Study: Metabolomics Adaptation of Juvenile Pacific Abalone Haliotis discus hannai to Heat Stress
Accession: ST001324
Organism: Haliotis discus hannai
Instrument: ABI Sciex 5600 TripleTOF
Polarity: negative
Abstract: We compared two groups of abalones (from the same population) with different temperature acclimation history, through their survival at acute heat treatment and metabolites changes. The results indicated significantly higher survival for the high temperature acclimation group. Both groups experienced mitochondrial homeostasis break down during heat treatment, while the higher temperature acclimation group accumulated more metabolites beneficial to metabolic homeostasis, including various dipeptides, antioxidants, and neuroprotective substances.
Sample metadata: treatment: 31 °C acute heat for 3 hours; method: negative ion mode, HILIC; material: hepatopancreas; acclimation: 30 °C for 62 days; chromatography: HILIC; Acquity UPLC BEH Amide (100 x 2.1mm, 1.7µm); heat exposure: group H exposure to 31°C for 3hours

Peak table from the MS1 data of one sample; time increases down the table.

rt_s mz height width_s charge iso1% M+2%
181 192.968 3.0e3 9 - - -
181 713.510 2.6e3 3 1 43 -
181 101.065 2.5e3 27 - - -
181 259.948 2.3e3 27 - - -
181 250.157 2.2e3 16 - - -
181 737.294 2.0e3 2 - - -
181 124.977 1.9e3 6 - - -
181 135.900 1.8e3 7 - - -
181 421.242 1.7e3 5 - - -
181 228.040 1.5e3 8 - - -
181 363.222 1.5e3 6 - - -
181 177.049 1.4e3 17 - - -
181 519.211 1.4e3 3 - - -
181 281.261 1.4e3 6 - - -
181 429.293 1.3e3 10 - - -
182 134.900 1.6e4 7 - - -
182 476.300 1.3e4 3 - - -
182 294.064 6.8e3 8 1 15 37
182 524.326 5.1e3 3 1 31 -
182 240.076 3.0e3 5 - - -
182 325.133 2.9e3 3 - - -
182 258.086 2.6e3 9 - - -
182 161.053 2.2e3 8 - - -
182 155.918 2.0e3 6 - - -
182 157.915 1.5e3 6 - - -
183 141.986 1.2e4 3 - - -
183 353.134 5.5e3 4 1 24 -
183 136.897 5.2e3 8 - - -
183 338.939 4.5e3 2 - - -
183 314.991 3.7e3 3 - - -
183 538.377 2.7e3 4 1 33 -
183 233.918 2.3e3 3 - - -
183 464.299 1.8e3 4 - - -
183 224.973 1.5e3 4 - - -
183 253.105 6.5e3 4 - - -
183 510.266 4.1e3 4 - - -
183 593.303 3.7e3 3 - - -
183 193.081 3.2e3 4 - - -
183 534.308 2.8e3 3 - - -
183 592.350 2.6e3 4 - - -
183 636.383 2.4e3 2 - - -
183 476.959 1.8e3 3 - - -
183 199.180 1.5e3 45 - - -
183 138.026 1.3e3 7 - - -
184 472.271 7.0e3 3 1 27 -
184 495.082 2.2e3 4 1 28 -
185 450.285 1.4e4 3 1 21 -
185 229.167 9.4e3 6 1 14 -
185 284.103 5.2e3 5 - - -
185 197.817 3.1e3 7 - - -
185 439.287 3.1e3 3 - - -
185 195.819 2.9e3 7 - - -
185 126.910 2.9e3 24 - - -
185 143.114 2.8e3 10 - - -
185 616.357 2.4e3 6 - - -
185 259.025 2.3e3 3 - - -
185 199.814 1.7e3 7 - - -
186 132.874 5.1e3 17 - - -
186 371.140 4.0e3 3 - - -
186 169.842 1.9e3 10 - - -
186 167.844 1.8e3 11 - - -
186 373.137 1.3e3 3 - - -
186 516.297 1.3e3 5 1 35 -
186 400.157 2.0e3 4 - - -
186 223.039 1.9e3 11 - - -
186 219.856 1.5e3 7 - - -
187 188.102 3.6e3 4 - - -
187 148.050 3.5e3 2 - - -
187 142.058 3.3e3 3 - - -
187 220.013 1.6e3 3 - - -
187 255.834 1.3e3 8 - - -
188 155.034 1.5e3 27 - - -
189 280.976 1.5e4 73 - - -
189 173.021 2.5e3 25 - - -
189 359.032 2.3e3 23 1 26 26
189 200.139 2.0e3 7 - - -
189 367.145 1.7e3 9 - - -
189 522.272 2.4e3 5 - - -
189 121.035 2.1e3 25 - - -
189 636.388 1.9e3 3 - - -
189 240.048 1.5e3 10 - - -
190 180.042 7.4e3 4 - - -
190 247.124 2.7e3 3 - - -
190 237.004 1.7e3 20 - - -
190 116.934 1.3e3 23 - - -
191 193.081 4.1e3 4 - - -
191 293.165 4.0e3 4 - - -
191 375.010 2.9e3 20 1 14 -
191 133.056 1.9e3 7 - - -
191 394.166 1.3e3 14 - - -
191 253.105 1.3e3 4 - - -
192 223.086 8.2e3 3 - - -
192 243.147 7.9e3 3 - - -
192 746.315 2.4e3 6 1 49 -
192 221.007 2.3e3 23 - - -
192 224.093 1.6e3 16 - - -
192 355.145 4.1e3 4 1 14 40
192 382.166 3.1e3 4 - - -
193 229.119 2.7e3 3 - - -
194 277.169 7.3e3 4 1 22 -
194 575.342 4.0e3 23 - - -
195 235.119 1.6e3 4 - - -
195 226.094 3.6e3 3 - - -
195 293.191 1.5e3 11 - - -
196 146.973 1.5e3 18 - - -
197 261.104 6.5e3 3 1 17 -
197 748.331 2.4e3 8 1 50 19
197 245.151 1.3e3 4 - - -
198 213.123 8.0e3 4 - - -
198 515.354 7.5e3 19 - - -
198 550.305 4.2e3 4 1 28 9
198 275.118 3.9e3 3 1 17 -
198 753.504 2.9e3 2 1 42 -
198 386.141 2.6e3 4 - - -
198 178.080 2.3e3 4 - - -
198 327.103 1.9e3 4 - - -
198 287.085 1.7e3 4 - - -
198 151.120 1.4e3 4 - - -
199 254.046 4.9e3 3 - - -
199 169.131 2.3e3 4 - - -
199 313.229 2.0e3 21 - - -
200 411.129 1.4e4 3 1 20 -
200 438.148 7.4e3 3 - - -
200 243.184 6.2e3 4 - - -
200 435.174 5.8e3 3 1 22 -
200 265.132 5.4e3 3 - - -
200 241.085 2.3e3 4 - - -
200 865.469 2.2e3 3 1 41 45
200 182.021 2.0e3 3 - - -
201 215.150 3.5e3 4 - - -
202 662.365 1.6e3 9 1 37 -
203 261.040 4.3e3 3 - - -
203 550.306 3.4e3 3 - - -
204 108.025 3.4e3 5 - - -
204 325.049 3.3e3 7 - - -
205 425.082 1.2e4 4 1 14 5
205 841.222 9.9e3 3 1 41 13
205 508.253 8.1e3 3 - - -
205 825.252 7.0e3 3 - - -
205 847.241 4.8e3 4 1 61 -
205 409.104 4.1e3 5 1 43 -
205 1131.306 2.8e3 4 - - -
205 194.058 2.5e3 3 - - -
205 391.076 2.5e3 4 - - -
205 571.159 2.3e3 3 - - -
205 196.020 2.2e3 3 - - -
205 660.352 2.2e3 6 - - -
205 143.114 2.2e3 30 - - -
205 350.092 2.0e3 5 - - -
205 617.174 1.9e3 5 1 54 -
205 92.029 1.6e3 3 - - -
205 191.028 1.4e3 6 - - -
205 863.218 1.3e3 4 1 78 -
205 229.118 1.3e4 3 - - -
205 803.273 7.9e3 3 1 66 -
205 633.155 6.2e3 4 1 38 10
205 896.341 4.6e3 2 1 66 -
205 573.144 4.2e3 5 - - -
205 940.332 3.7e3 2 - - -
205 139.032 2.0e3 3 - - -
205 249.987 1.7e3 28 - - -
205 524.279 1.6e3 3 - - -
205 664.225 1.6e3 3 - - -
205 574.133 1.4e3 5 - - -
206 628.243 1.2e4 3 - - -
206 989.402 9.4e3 3 - - -
206 349.093 9.1e3 6 - - -
206 141.023 6.8e3 36 - - -
206 152.009 5.1e3 9 - - -
206 266.264 4.7e3 5 - - -
206 352.067 3.5e3 9 - - -
206 247.141 3.5e3 3 - - -
206 223.039 3.2e3 31 - - -
206 404.139 3.0e3 3 - - -
206 918.317 2.5e3 3 1 61 -
206 429.291 2.4e3 4 - - -
206 672.238 2.2e3 3 - - -
206 360.149 1.8e3 3 - - -
206 224.035 1.7e3 5 - - -
206 661.351 1.7e3 5 - - -
206 440.331 1.4e3 3 - - -
207 255.245 9.7e3 77 - - -
207 314.221 6.9e3 4 - - -
207 436.135 5.3e3 4 - - -
207 94.034 5.2e3 3 - - -
207 280.028 3.4e3 3 - - -
207 412.105 3.1e3 3 - - -
207 620.398 5.8e3 3 1 39 -
207 224.094 2.6e3 4 - - -
207 250.157 2.1e3 87 - - -
207 273.946 1.7e3 33 - - -
207 458.119 1.7e3 4 - - -
207 208.040 1.4e3 8 - - -
208 183.025 6.4e3 3 - - -
208 215.052 6.3e3 4 - - -
208 549.174 2.8e3 4 1 22 -
208 219.019 2.2e3 9 - - -
208 491.147 1.5e3 3 - - -
208 111.007 1.4e3 8 - - -
209 140.009 1.3e4 2 - - -
209 279.149 2.3e3 3 - - -
209 96.964 2.2e3 4 - - -
209 240.109 1.8e3 5 - - -
209 289.070 2.3e3 5 - - -
209 440.334 2.2e3 11 1 38 -
209 221.005 1.8e3 9 - - -
209 592.363 1.8e3 3 1 35 -
209 313.226 1.5e3 5 - - -
209 239.071 1.5e3 73 - - -
210 256.072 2.5e3 4 - - -
210 221.008 1.8e3 5 - - -
210 241.131 1.2e4 3 1 13 -
210 576.360 9.6e3 2 - - -
210 259.142 7.9e3 3 - - -
210 195.096 2.9e3 4 - - -
210 715.473 2.0e3 3 - - -
212 325.123 1.5e4 4 1 13 -
212 155.009 1.4e4 3 1 6 -
212 180.061 2.8e3 3 - - -
212 550.343 1.9e3 4 - - -
212 261.041 1.8e3 4 - - -
213 150.049 1.4e4 3 - - -
213 572.328 5.3e3 4 1 31 -
213 186.122 5.3e3 4 - - -
213 133.021 4.1e3 3 - - -
213 658.448 1.4e3 10 1 43 -
213 339.025 1.3e3 5 - - -
213 508.329 4.7e3 3 1 32 -
213 344.199 3.3e3 4 - - -
214 291.170 1.1e4 4 1 13 -
214 329.146 7.1e3 4 - - -
214 415.159 3.1e3 4 1 19 -
214 460.217 1.7e3 5 1 26 -
214 163.069 1.6e3 6 - - -
214 413.161 1.4e3 5 - - -
215 273.158 3.3e3 3 - - -
215 566.281 2.2e3 3 - - -
215 134.900 1.9e3 9 - - -
215 426.318 1.4e3 9 - - -
215 699.348 1.4e3 3 - - -
215 642.270 1.3e3 3 - - -
216 434.247 2.6e3 3 1 26 -
216 283.120 4.7e3 4 - - -
216 247.141 3.6e3 4 1 16 -
216 310.141 1.8e3 4 - - -
216 564.262 1.5e3 3 - - -
217 237.066 1.9e3 3 - - -
217 363.170 1.5e3 3 - - -
218 300.172 1.4e4 4 1 14 -
218 221.023 9.3e3 3 - - -
218 558.296 7.8e3 3 1 27 8
218 307.050 5.5e3 3 1 11 -
218 261.059 4.2e3 5 1 19 -
218 235.119 2.6e3 3 - - -
218 270.989 2.4e3 5 - - -
218 231.047 2.1e3 4 1 21 -
218 277.038 8.3e3 4 1 10 -
218 171.023 6.0e3 10 1 19 -
218 625.368 4.6e3 3 1 29 -
218 115.026 4.0e3 4 - - -
218 291.071 4.0e3 3 - - -
218 227.077 2.2e3 3 - - -
218 87.012 1.7e3 6 - - -
219 454.189 6.9e3 3 1 20 -
219 391.217 1.7e3 3 - - -
219 515.179 1.6e3 4 - - -
220 556.281 1.3e4 5 1 28 -
220 407.002 3.7e3 6 - - -
220 111.024 3.2e3 3 - - -
220 623.348 3.3e3 5 - - -
220 1026.431 2.6e3 3 - - -
220 990.451 1.9e3 4 1 59 -
221 794.360 7.5e3 3 - - -
221 701.327 7.2e3 3 - - -
221 389.094 4.2e3 6 1 24 -
221 777.321 4.1e3 3 - - -
221 807.333 1.3e3 3 - - -
222 426.175 1.4e4 3 - - -
222 524.324 1.0e4 3 1 24 -
222 462.187 6.5e3 3 - - -
222 334.166 4.6e3 10 1 14 -
222 414.174 4.0e3 3 - - -
222 251.115 3.6e3 3 1 10 -
222 451.350 3.3e3 5 1 22 -
222 150.001 3.2e3 29 - - -
222 336.121 3.1e3 3 - - -
222 420.138 3.0e3 3 - - -
222 347.046 2.9e3 3 - - -
222 541.388 2.4e3 3 - - -
222 455.243 2.2e3 3 - - -
222 340.055 2.2e3 5 - - -
222 553.424 2.1e3 5 1 37 -
222 423.249 2.0e3 3 - - -
222 503.217 1.9e3 3 - - -
222 469.257 1.8e3 3 - - -
222 316.204 1.7e3 4 - - -
222 500.292 1.6e3 3 - - -
222 748.506 1.6e3 3 1 39 -
222 234.053 1.5e3 6 - - -
222 286.200 1.4e3 6 - - -
222 264.065 1.4e3 4 - - -
222 294.065 1.4e3 3 - - -
222 522.324 1.4e4 3 - - -
222 305.100 1.1e4 3 - - -
222 181.015 1.0e4 3 1 15 36
222 162.064 5.7e3 3 1 12 -
222 431.197 4.7e3 3 - - -
222 111.952 3.8e3 3 - - -
222 563.239 3.3e3 3 - - -
222 538.320 2.8e3 3 1 30 -
222 356.038 2.8e3 4 - - -
222 444.222 2.5e3 3 - - -
222 710.345 2.4e3 6 - - -
222 310.043 2.4e3 3 - - -
222 343.056 2.3e3 3 - - -
222 706.481 2.2e3 3 1 45 -
222 134.870 2.1e3 7 - - -
222 592.402 2.1e3 4 - - -
222 579.371 2.0e3 3 - - -
222 409.231 2.0e3 3 - - -
222 298.019 1.8e3 3 - - -
222 608.400 1.8e3 3 - - -
222 106.985 1.7e3 3 - - -
222 358.036 1.7e3 3 - - -
222 132.873 1.7e3 38 - - -
222 492.200 1.6e3 3 - - -
222 489.200 1.6e3 3 - - -
222 536.304 1.6e3 3 - - -
222 137.022 1.5e3 3 - - -
223 237.027 6.1e3 3 - - -
223 597.332 4.2e3 2 1 29 -
223 699.310 3.1e3 3 - - -
223 523.321 2.5e3 5 - - -
223 215.045 2.2e3 4 - - -
224 415.178 1.8e3 4 - - -
225 515.353 9.0e3 37 - - -
225 432.267 6.3e3 21 1 24 -
225 405.246 2.8e3 20 - - -
225 595.319 2.3e3 3 - - -
225 219.150 3.6e3 3 - - -
225 496.293 3.3e3 3 1 24 -
226 429.166 2.0e3 6 - - -
226 275.058 1.5e3 3 - - -
227 454.189 1.3e4 6 1 18 -
227 160.069 6.0e3 2 - - -
227 645.338 3.2e3 3 - - -
227 515.181 1.8e3 6 1 31 -
227 194.055 6.7e3 4 - - -
227 591.287 4.5e3 3 - - -
227 227.150 2.9e3 4 - - -
227 398.215 1.5e3 3 - - -
227 295.075 1.3e3 4 - - -
228 330.182 7.0e3 4 1 19 -
228 427.169 5.9e3 6 1 25 -
228 607.353 5.9e3 3 - - -
228 634.371 4.2e3 3 - - -
228 261.041 4.0e3 4 - - -
228 701.326 2.5e3 4 - - -
228 611.350 1.8e3 3 - - -
228 221.165 1.5e3 4 - - -
228 777.316 1.4e3 4 - - -
228 490.329 1.4e3 27 - - -
228 695.293 1.3e3 3 1 61 -
229 221.007 1.5e3 22 - - -
229 145.021 1.3e3 4 - - -
230 129.025 1.4e4 4 1 6 -
230 174.025 5.5e3 4 - - -
230 287.072 4.6e3 3 - - -
230 99.013 2.0e3 4 - - -
230 286.074 1.4e3 3 - - -
230 585.335 5.0e3 2 - - -
230 243.074 1.4e3 4 - - -
230 219.018 1.3e3 23 - - -
231 235.050 3.2e3 3 - - -
231 223.041 1.8e3 11 - - -
231 251.117 1.7e3 5 - - -
232 342.184 4.6e3 4 - - -
232 575.342 3.1e3 26 - - -
232 380.149 2.2e3 4 - - -
232 353.127 2.1e3 4 - - -
233 175.001 4.7e3 32 1 7 -
233 151.068 3.8e3 4 - - -
233 571.320 1.3e4 5 - - -
233 593.306 3.1e3 3 - - -
234 126.910 1.8e3 29 - - -
234 231.145 1.7e3 6 - - -
235 167.021 1.3e4 3 - - -
235 124.012 6.5e3 3 - - -
235 719.314 2.1e3 4 1 34 -
235 495.218 1.9e3 4 - - -
236 259.142 2.3e3 3 - - -
236 384.145 1.8e3 4 - - -
236 634.420 2.5e3 4 1 39 -
237 577.258 3.8e3 4 1 32 -
237 622.253 3.1e3 4 1 33 -
237 484.201 2.4e3 4 1 23 -
237 387.207 1.8e3 3 - - -
237 403.157 1.4e3 3 - - -
238 401.259 2.4e3 4 1 26 -
238 231.029 2.3e3 4 - - -
